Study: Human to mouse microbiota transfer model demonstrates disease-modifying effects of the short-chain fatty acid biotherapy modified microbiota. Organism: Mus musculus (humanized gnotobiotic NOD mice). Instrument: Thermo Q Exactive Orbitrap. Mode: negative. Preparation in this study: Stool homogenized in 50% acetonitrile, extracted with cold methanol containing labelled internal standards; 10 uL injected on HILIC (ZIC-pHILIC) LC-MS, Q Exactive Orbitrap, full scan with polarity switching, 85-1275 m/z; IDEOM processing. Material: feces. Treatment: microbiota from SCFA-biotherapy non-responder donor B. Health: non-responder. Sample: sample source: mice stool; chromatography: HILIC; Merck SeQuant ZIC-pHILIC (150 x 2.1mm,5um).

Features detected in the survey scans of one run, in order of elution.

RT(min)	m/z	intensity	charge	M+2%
10.72	215.0824	1.6e6	-	-
10.72	297.0613	1.5e6	-	-
10.72	238.0718	1.3e6	-	-
10.72	256.0820	6.6e5	-	-
10.72	96.9696	6.1e5	-	-
10.72	213.0405	5.4e5	-	-
10.73	274.0928	2.2e6	-	-
10.73	341.1468	1.6e6	-	-
10.73	142.0507	8.3e5	-	-
10.73	123.0556	7.1e5	-	-
10.73	217.0353	6.7e5	-	-
10.73	239.0228	5.7e5	-	-
10.73	157.0616	5.4e5	-	-
10.75	365.1347	2.6e6	-	-
10.75	111.0198	2.0e6	-	-
10.75	595.1296	1.7e6	-	-
10.75	187.0721	1.4e6	-	-
10.75	530.1499	1.2e6	-	-
10.75	448.1605	1.1e6	-	-
10.75	283.0842	5.9e5	-	-
10.75	579.1464	5.2e5	-	-
10.75	197.0564	4.6e5	-	-
10.75	184.0976	4.4e5	-	-
10.76	187.0610	1.2e6	-	-
10.76	389.1237	1.0e6	-	-
10.76	373.1718	7.5e5	-	-
10.76	164.0020	3.8e5	-	-
10.78	329.1025	1.1e6	-	-
10.78	169.0505	1.1e6	-	-
10.78	194.0574	9.3e5	-	-
10.78	463.0877	7.7e5	-	-
10.78	289.1406	6.8e5	-	-
10.78	205.9679	6.6e5	-	-
10.78	121.0292	4.8e5	-	-
10.78	92.0659	3.7e5	-	-
10.79	282.0288	2.1e6	-	-
10.79	435.0798	2.1e6	-	-
10.79	362.0622	1.5e6	-	-
10.79	438.1034	1.2e6	-	-
10.79	185.0565	8.6e5	-	-
